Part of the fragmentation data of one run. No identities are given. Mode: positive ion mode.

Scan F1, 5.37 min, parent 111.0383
[96.0095, 100]|[99.0130, 90]|[87.0045, 89]|[88.0241, 51]|[97.0276, 28]|[100.0133, 24]|[97.0031, 15]|[79.0193, 14]|[105.0159, 13]|[108.0001, 13]

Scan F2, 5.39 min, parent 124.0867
[124.0872, 100]|[124.0367, 19]|[123.0910, 15]|[123.0581, 14]

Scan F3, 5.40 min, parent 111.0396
[87.0031, 100]|[99.0140, 69]|[77.9907, 43]|[96.0097, 43]|[90.0097, 21]|[97.0104, 21]|[88.0025, 18]|[88.0241, 18]|[102.9537, 16]|[108.0219, 15]

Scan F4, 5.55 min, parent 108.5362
[96.0107, 100]|[95.0127, 40]|[86.9960, 35]

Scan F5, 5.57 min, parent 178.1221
[178.1244, 100]|[119.0514, 39]|[159.0077, 12]|[120.0525, 11]|[160.0746, 11]|[101.0020, 10]|[152.9699, 7]

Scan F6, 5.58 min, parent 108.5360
[98.5118, 100]|[97.5160, 37]|[87.0042, 26]|[86.0063, 18]|[96.0109, 14]|[105.4973, 14]|[96.5217, 5]|[88.5328, 5]

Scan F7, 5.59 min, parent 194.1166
[194.1150, 100]|[148.0814, 10]|[177.1412, 8]|[152.0818, 7]|[167.0255, 7]|[135.0508, 6]|[135.0337, 5]

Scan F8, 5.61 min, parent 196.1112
[131.0015, 100]|[149.0119, 35]|[167.0285, 35]|[125.9629, 33]|[151.0086, 27]|[133.0774, 26]|[161.0921, 24]|[170.9491, 20]|[172.9517, 18]|[173.9610, 18]

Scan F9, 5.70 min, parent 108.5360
[87.0008, 100]|[95.0083, 51]|[86.0081, 44]|[104.0149, 27]|[99.9458, 26]|[96.0055, 24]

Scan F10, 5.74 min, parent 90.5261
[88.0231, 100]|[87.0052, 41]|[88.0045, 16]|[80.0347, 15]

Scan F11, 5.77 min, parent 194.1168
[194.1196, 100]|[135.0440, 21]|[176.9900, 12]|[181.0285, 11]|[150.9346, 10]|[137.0985, 9]|[149.1055, 8]|[175.9664, 8]|[132.0040, 8]|[103.9578, 7]

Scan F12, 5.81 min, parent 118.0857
[118.0842, 100]|[116.9720, 14]|[118.0480, 10]|[117.0727, 6]

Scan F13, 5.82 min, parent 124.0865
[124.0880, 100]|[124.0430, 18]|[123.0563, 13]|[123.0948, 10]

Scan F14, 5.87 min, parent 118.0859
[118.0840, 100]|[95.0122, 11]|[116.0013, 11]|[115.9897, 11]|[112.9539, 9]|[110.9750, 7]|[112.9894, 5]

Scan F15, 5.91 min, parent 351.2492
[351.2523, 100]|[184.0773, 15]|[334.1132, 15]|[224.0031, 13]|[349.2528, 12]|[265.2722, 12]|[198.9590, 11]|[284.7320, 10]|[286.9483, 10]|[290.9051, 9]

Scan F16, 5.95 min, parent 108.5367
[98.5115, 100]|[97.5153, 73]|[95.0095, 21]|[87.0050, 18]|[106.5142, 13]|[86.8575, 12]|[88.5063, 12]|[87.6573, 11]|[106.5375, 11]|[86.0004, 8]

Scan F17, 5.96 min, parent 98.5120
[87.0027, 100]|[86.0038, 44]|[85.9414, 34]|[88.9582, 32]

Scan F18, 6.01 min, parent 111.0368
[87.0046, 100]|[96.0068, 40]|[88.0224, 27]|[108.0197, 18]|[97.0249, 12]|[99.0035, 11]|[78.9973, 10]

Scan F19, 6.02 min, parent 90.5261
[88.0243, 100]|[79.0080, 14]|[87.0039, 6]

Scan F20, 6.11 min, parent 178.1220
[178.1197, 100]|[119.0505, 37]|[166.0571, 8]|[150.0641, 8]|[84.9591, 8]|[166.9981, 7]|[134.9849, 6]|[149.0692, 5]

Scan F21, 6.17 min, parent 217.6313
[206.1234, 100]|[207.1280, 25]|[149.0076, 20]|[167.0201, 18]|[198.1213, 16]|[200.1343, 15]|[206.0963, 15]|[177.9183, 14]|[174.0785, 13]|[123.1124, 12]

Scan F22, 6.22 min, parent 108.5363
[96.0103, 100]|[77.9962, 71]|[93.0185, 65]|[86.0063, 56]|[87.0047, 56]|[99.9486, 33]

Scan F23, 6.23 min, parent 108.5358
[87.0033, 100]|[86.0039, 54]|[97.9460, 24]|[98.9216, 24]|[99.9852, 22]

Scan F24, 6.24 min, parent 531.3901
[531.3890, 100]|[337.2025, 13]|[444.8873, 8]|[411.7096, 7]|[214.9584, 7]|[89.0626, 6]|[307.0771, 6]|[424.9843, 6]|[158.9953, 6]|[159.0611, 6]

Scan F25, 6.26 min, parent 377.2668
[377.2637, 100]|[338.2093, 14]|[337.2092, 11]|[287.2413, 9]|[305.2579, 9]|[335.6754, 8]|[180.1033, 8]|[251.0303, 7]|[339.2161, 7]|[133.0985, 7]

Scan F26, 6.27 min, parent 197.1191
[197.1208, 100]|[167.0222, 85]|[149.0131, 53]|[130.9991, 40]|[81.0682, 21]|[95.0847, 18]|[123.1144, 16]|[174.9736, 14]|[113.0961, 13]|[130.9422, 11]

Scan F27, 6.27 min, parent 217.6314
[206.1243, 100]|[197.1196, 95]|[149.0107, 52]|[167.0230, 37]|[131.0008, 28]|[177.1269, 15]|[206.0885, 14]|[181.0893, 13]|[90.9711, 12]|[112.0826, 12]

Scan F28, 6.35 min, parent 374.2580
[374.2588, 100]|[337.2036, 47]|[131.0020, 12]|[147.1149, 9]|[197.1210, 9]|[319.1906, 7]|[95.0849, 7]|[167.0215, 7]|[263.2384, 7]|[338.2109, 6]

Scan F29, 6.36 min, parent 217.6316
[197.1185, 100]|[206.1248, 63]|[149.0117, 24]|[167.0215, 16]|[131.0009, 12]|[95.0846, 8]|[81.0697, 7]|[112.9912, 6]|[175.1479, 5]|[133.1050, 5]

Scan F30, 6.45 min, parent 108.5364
[87.0029, 100]|[98.0185, 68]|[107.0242, 49]|[96.0121, 47]|[98.1313, 16]

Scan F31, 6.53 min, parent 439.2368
[337.2039, 100]|[393.2275, 42]|[439.2352, 24]|[319.1910, 20]|[394.2270, 12]|[174.0512, 12]|[239.1516, 12]|[273.1113, 10]|[338.1997, 8]|[176.9919, 8]

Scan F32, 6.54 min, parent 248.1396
[248.1397, 100]|[126.0313, 62]|[117.0244, 30]|[221.1516, 25]|[206.1028, 18]|[194.1443, 11]|[209.0991, 11]|[222.1474, 11]|[246.2398, 11]|[188.9769, 10]

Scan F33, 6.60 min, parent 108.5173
[95.0339, 100]|[98.0129, 79]|[95.0148, 69]|[96.0093, 62]

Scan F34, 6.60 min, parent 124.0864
[124.0850, 100]|[113.9628, 12]

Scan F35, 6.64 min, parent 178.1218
[178.1241, 100]|[100.9997, 14]|[119.0508, 12]|[134.9449, 8]|[140.9871, 7]|[136.1107, 5]|[137.1436, 4]

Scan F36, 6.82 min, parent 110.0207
[87.0052, 100]|[98.0114, 84]|[96.0079, 79]|[77.9995, 44]|[110.0225, 19]|[99.0155, 16]|[88.0031, 13]|[96.0708, 6]

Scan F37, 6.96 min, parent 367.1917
[365.1382, 100]|[247.0891, 38]|[349.2589, 38]|[340.2299, 30]|[332.2043, 28]|[245.0714, 24]|[156.0895, 23]|[190.0185, 22]|[157.0206, 21]|[238.0736, 21]

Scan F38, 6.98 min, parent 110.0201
[87.0034, 100]|[99.0104, 53]|[96.0104, 52]|[98.0142, 45]|[95.8550, 17]|[78.0006, 15]|[90.9491, 10]|[88.0211, 6]

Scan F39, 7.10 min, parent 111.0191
[87.0049, 100]|[96.0088, 63]|[99.0120, 59]|[97.0091, 46]|[100.0153, 41]|[106.0138, 31]|[97.0289, 18]|[88.0233, 14]|[109.0186, 14]|[107.0119, 13]

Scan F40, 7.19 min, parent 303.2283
[303.2245, 100]|[163.1514, 17]|[131.0867, 14]|[132.0464, 12]|[231.0884, 6]|[278.9266, 6]

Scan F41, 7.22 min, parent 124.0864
[124.0859, 100]|[84.9575, 5]

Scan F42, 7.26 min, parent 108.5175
[95.0095, 100]|[98.0191, 94]|[107.0107, 78]|[77.9985, 67]|[96.0089, 64]

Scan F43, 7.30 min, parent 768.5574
[627.5333, 100]|[768.5609, 57]|[628.5392, 32]|[184.0730, 30]|[341.3050, 25]|[131.0877, 8]|[629.5354, 7]|[79.0640, 7]|[330.2810, 7]|[766.5762, 6]

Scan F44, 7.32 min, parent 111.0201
[99.0134, 100]|[96.0079, 87]|[97.0096, 81]|[87.0026, 75]|[88.0050, 56]|[106.0139, 54]|[108.0122, 44]|[87.0571, 40]|[77.9977, 34]|[88.0216, 32]

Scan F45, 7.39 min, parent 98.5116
[96.0099, 100]|[87.0054, 65]|[86.9822, 51]|[79.0201, 33]

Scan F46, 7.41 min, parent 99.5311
[88.0226, 100]|[96.0107, 84]|[87.0045, 73]|[97.0085, 50]|[94.0022, 49]|[97.0313, 49]|[88.0032, 46]|[89.0003, 24]|[87.9370, 16]

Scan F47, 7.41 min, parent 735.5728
[379.2829, 100]|[184.0740, 62]|[380.2848, 30]|[732.5434, 14]|[733.5652, 8]|[379.2318, 5]|[732.5994, 5]|[381.2924, 5]|[597.9130, 4]|[381.2492, 4]

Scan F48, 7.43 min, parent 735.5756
[379.2818, 100]|[184.0726, 61]|[380.2860, 24]|[732.5598, 23]|[313.2719, 13]|[733.5563, 8]|[735.5742, 7]|[381.2990, 6]|[597.4957, 5]|[319.1969, 5]

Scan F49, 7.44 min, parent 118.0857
[118.0857, 100]|[78.0306, 4]

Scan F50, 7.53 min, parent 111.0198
[87.0039, 100]|[96.0089, 60]|[99.0092, 48]|[97.0092, 45]|[109.0157, 38]|[88.0053, 21]|[98.0099, 21]|[105.0158, 20]|[89.0013, 18]|[106.0176, 16]

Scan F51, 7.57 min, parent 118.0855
[118.0857, 100]|[98.9846, 7]

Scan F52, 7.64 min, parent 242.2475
[242.2472, 100]|[152.1525, 14]|[178.9894, 11]|[155.9778, 10]|[84.9368, 9]|[159.0906, 9]|[189.1050, 8]|[219.0853, 8]|[200.2027, 7]|[201.9121, 6]

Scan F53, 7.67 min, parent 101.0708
[101.0688, 100]|[97.0273, 17]|[88.0255, 17]|[79.0187, 10]|[79.9950, 4]

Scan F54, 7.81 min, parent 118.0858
[118.0867, 100]|[116.9715, 23]

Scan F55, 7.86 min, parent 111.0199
[106.0156, 100]|[96.0099, 74]|[100.0119, 59]|[87.0055, 56]|[77.9986, 54]|[109.0183, 41]|[97.0263, 41]|[97.0109, 35]|[99.0129, 28]|[88.0043, 27]

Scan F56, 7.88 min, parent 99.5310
[96.0095, 100]|[87.0035, 52]|[88.0021, 46]|[97.0087, 45]

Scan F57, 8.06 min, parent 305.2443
[173.0974, 100]|[149.0248, 91]|[212.2397, 69]|[264.1543, 69]

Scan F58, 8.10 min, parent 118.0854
[118.0867, 100]|[97.9436, 5]

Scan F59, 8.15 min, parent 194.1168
[194.1191, 100]|[189.9791, 10]|[188.9650, 8]|[181.9855, 8]|[135.0466, 8]|[133.0823, 7]|[107.0786, 5]|[154.9684, 5]

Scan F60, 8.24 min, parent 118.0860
[118.0862, 100]|[76.9343, 6]

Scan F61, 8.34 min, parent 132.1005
[132.1023, 100]|[120.0289, 79]|[109.0169, 78]|[101.0131, 55]|[97.0116, 48]|[106.0148, 38]|[86.0980, 31]|[116.9717, 31]

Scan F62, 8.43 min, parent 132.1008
[111.0213, 100]|[109.0221, 61]|[132.0991, 51]|[112.0170, 44]|[97.0087, 36]|[120.0266, 36]|[99.0119, 33]|[100.0158, 19]|[92.9027, 19]|[107.0224, 18]

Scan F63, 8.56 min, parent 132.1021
[111.0195, 100]|[120.0265, 91]|[97.0096, 80]|[115.9644, 71]|[132.1046, 51]|[110.9851, 47]|[101.0131, 42]|[100.0139, 41]|[83.9964, 39]|[88.0017, 36]

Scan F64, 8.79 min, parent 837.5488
[184.0733, 100]|[577.5165, 51]|[651.5339, 48]|[655.5671, 30]|[652.5479, 23]|[653.5516, 19]|[834.6101, 17]|[124.9994, 13]|[579.5234, 12]|[575.5112, 12]

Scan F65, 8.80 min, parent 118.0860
[118.0848, 100]|[106.5193, 12]

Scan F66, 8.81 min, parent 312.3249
[312.3284, 100]|[270.2812, 17]|[274.0907, 14]|[99.1202, 13]|[79.0214, 11]|[231.1179, 11]|[154.0476, 11]|[170.9242, 11]|[293.0944, 10]|[242.2869, 10]

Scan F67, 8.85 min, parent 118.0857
[118.0860, 100]|[117.9651, 12]|[116.9717, 12]|[118.0620, 8]

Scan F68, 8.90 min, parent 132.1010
[86.0971, 100]|[111.0226, 80]|[98.0060, 73]|[132.0995, 63]|[120.0250, 60]|[109.0198, 53]|[112.0175, 50]|[118.0276, 36]|[87.9949, 26]|[109.8690, 22]

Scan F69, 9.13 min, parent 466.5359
[466.5333, 100]|[125.0374, 4]|[284.8312, 3]|[184.0750, 3]|[460.1891, 3]|[163.1528, 3]|[271.0542, 3]|[402.2068, 3]|[431.5286, 3]|[326.0063, 3]

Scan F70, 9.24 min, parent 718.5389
[577.5189, 100]|[184.0726, 89]|[718.5292, 50]|[578.5217, 37]|[558.5151, 10]|[575.4988, 10]|[245.0417, 9]|[186.0818, 8]|[353.2942, 7]|[669.9681, 7]

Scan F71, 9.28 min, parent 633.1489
[633.1522, 100]|[373.0988, 12]|[225.0646, 8]|[226.0447, 8]|[630.4740, 8]|[357.0650, 7]|[631.4421, 7]|[356.0709, 6]|[284.2560, 6]|[225.0431, 6]

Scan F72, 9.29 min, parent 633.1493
[633.1502, 100]|[373.0999, 6]|[285.0137, 6]|[264.2756, 6]|[225.0398, 5]|[630.5413, 5]|[184.8892, 4]|[629.5496, 4]|[474.8179, 4]|[533.4282, 4]

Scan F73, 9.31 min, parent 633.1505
[633.1491, 100]|[224.0641, 11]|[373.1068, 10]|[356.0762, 9]|[225.0596, 7]|[299.0684, 7]|[372.1001, 7]|[300.0633, 6]|[357.0701, 5]|[418.6531, 5]

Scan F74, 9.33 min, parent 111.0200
[97.0095, 100]|[106.0146, 68]|[96.0091, 66]|[100.0147, 65]|[107.0127, 48]|[77.9992, 33]|[88.0069, 33]|[99.0089, 26]|[88.0214, 24]|[87.0032, 14]

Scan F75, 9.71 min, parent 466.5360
[466.5333, 100]|[136.9317, 6]|[233.0419, 5]|[234.0453, 4]|[346.2997, 4]|[393.8676, 4]|[208.0219, 4]|[185.1602, 3]|[228.9886, 3]|[263.8362, 3]

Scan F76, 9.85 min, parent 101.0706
[101.0711, 100]|[76.9255, 4]

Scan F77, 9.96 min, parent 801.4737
[801.4801, 100]|[184.0726, 42]|[146.9822, 12]|[603.3490, 8]|[419.2389, 7]|[405.2260, 7]|[581.3811, 7]|[478.3358, 5]|[221.1173, 5]|[185.1190, 5]

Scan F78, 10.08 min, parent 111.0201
[97.0096, 100]|[109.0193, 83]|[88.0040, 75]|[106.0133, 72]|[100.0144, 66]|[98.0078, 44]|[99.0130, 23]|[108.0039, 20]|[96.0070, 16]

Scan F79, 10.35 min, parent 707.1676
[707.1678, 100]|[184.0720, 35]|[372.1121, 6]|[703.5536, 6]|[563.5356, 5]|[284.9975, 5]|[705.5939, 4]|[704.5746, 4]|[185.0828, 4]|[340.2851, 3]

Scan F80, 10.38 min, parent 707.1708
[707.1751, 100]|[184.0712, 54]|[704.5752, 16]|[371.1040, 10]|[223.0555, 6]|[340.3032, 6]|[366.2757, 5]|[446.1017, 5]|[355.0671, 5]|[356.0734, 5]

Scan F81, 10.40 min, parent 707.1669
[707.1693, 100]|[184.0734, 41]|[703.5486, 31]|[704.5670, 13]|[392.2957, 10]|[705.5685, 10]|[299.0741, 9]|[703.4146, 9]|[286.8278, 9]|[446.1164, 9]

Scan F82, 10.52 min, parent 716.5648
[184.0721, 100]|[264.2684, 39]|[577.5202, 17]|[698.5566, 13]|[716.5689, 12]|[578.5289, 11]|[282.2800, 8]|[536.5023, 7]|[518.4826, 6]|[713.4851, 5]

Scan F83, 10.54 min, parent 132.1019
[97.0092, 100]|[111.0221, 88]|[112.0188, 88]|[89.0014, 84]|[120.0250, 71]|[132.1032, 58]|[88.0036, 58]|[109.0195, 39]|[98.0066, 36]|[115.9618, 31]

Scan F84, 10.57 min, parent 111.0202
[97.0099, 100]|[106.0141, 57]|[88.0030, 43]|[109.0229, 41]|[111.0214, 36]|[79.0016, 22]|[100.0098, 22]|[89.0032, 20]

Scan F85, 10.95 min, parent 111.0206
[106.0151, 100]|[97.0114, 89]|[88.0058, 85]|[109.0178, 33]|[100.0116, 27]|[107.0145, 22]|[101.0105, 20]|[105.0044, 18]|[89.0004, 14]|[96.0066, 8]

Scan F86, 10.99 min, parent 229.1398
[229.1407, 100]|[119.9063, 16]|[163.9579, 12]|[119.9749, 11]|[148.0793, 11]|[149.0685, 10]|[184.8739, 8]|[131.9681, 7]|[187.9837, 5]

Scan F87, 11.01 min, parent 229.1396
[229.1410, 100]|[163.9669, 10]|[174.1065, 10]|[187.0995, 8]|[200.1176, 8]|[199.0811, 7]|[116.9454, 7]|[133.0828, 7]|[148.0875, 6]|[172.0906, 6]

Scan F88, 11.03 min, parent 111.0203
[97.0095, 100]|[88.0037, 57]|[100.0104, 27]|[89.0036, 19]

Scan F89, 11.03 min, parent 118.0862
[118.0867, 100]|[94.9447, 7]

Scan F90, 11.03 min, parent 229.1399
[229.1379, 100]|[211.1374, 18]|[186.9808, 9]|[182.9762, 7]|[222.9883, 7]|[160.9682, 7]|[165.0866, 7]

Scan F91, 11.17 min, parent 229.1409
[229.1387, 100]|[186.9591, 13]|[142.9931, 11]|[88.0770, 10]|[186.9803, 10]|[111.1204, 10]|[118.9634, 10]|[163.9624, 9]|[169.0998, 9]|[184.8918, 8]

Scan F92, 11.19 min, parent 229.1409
[229.1414, 100]|[149.0687, 9]|[195.0617, 7]|[173.0845, 7]|[119.9753, 6]|[211.1289, 6]|[146.0719, 5]|[147.0922, 5]|[171.0073, 5]|[145.9536, 5]

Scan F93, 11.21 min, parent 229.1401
[229.1381, 100]|[211.1267, 26]|[197.0068, 16]|[225.1720, 13]|[184.8873, 9]|[200.9318, 9]|[169.0796, 8]|[137.9477, 7]|[164.9639, 6]|[201.9632, 6]

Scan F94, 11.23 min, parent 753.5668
[184.0730, 100]|[361.2755, 19]|[753.5623, 12]|[613.5519, 12]|[750.5416, 11]|[203.1831, 8]|[124.9993, 7]|[392.2912, 7]|[164.0069, 6]|[389.3038, 6]

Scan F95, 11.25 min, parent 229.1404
[229.1418, 100]|[203.1512, 15]|[148.0802, 12]|[211.1372, 11]|[173.1159, 10]|[172.0839, 9]|[163.9651, 9]|[200.9686, 7]|[189.1123, 6]|[210.1446, 6]

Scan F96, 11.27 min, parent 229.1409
[229.1420, 100]|[211.1310, 11]|[184.8940, 8]|[187.0532, 8]|[80.9494, 6]|[164.9638, 6]|[149.0694, 6]|[145.9523, 5]|[189.1103, 5]|[123.0871, 5]

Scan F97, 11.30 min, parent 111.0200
[88.0037, 100]|[97.0087, 89]|[109.0212, 68]|[106.0089, 29]|[107.0140, 25]|[87.0059, 21]|[99.0623, 9]

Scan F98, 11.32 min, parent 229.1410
[229.1415, 100]|[189.1162, 20]|[91.9749, 11]|[118.9650, 10]|[124.0721, 9]|[160.9572, 9]|[212.0808, 7]|[172.0998, 7]|[212.2354, 7]|[213.1095, 7]

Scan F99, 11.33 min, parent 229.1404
[229.1392, 100]|[163.9654, 9]|[189.1127, 8]|[186.9780, 6]|[181.9758, 6]|[185.8842, 5]|[172.0826, 5]|[120.9689, 4]|[142.9871, 4]|[149.0717, 4]

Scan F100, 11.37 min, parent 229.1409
[229.1422, 100]|[188.9046, 15]|[184.8372, 10]|[188.1217, 9]|[202.9546, 9]|[182.9596, 8]|[186.9768, 8]|[131.0556, 7]|[195.0088, 7]|[154.1414, 6]

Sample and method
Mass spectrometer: maXis
Run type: pooled QC
Project: CalTech murine model autism study
Accession: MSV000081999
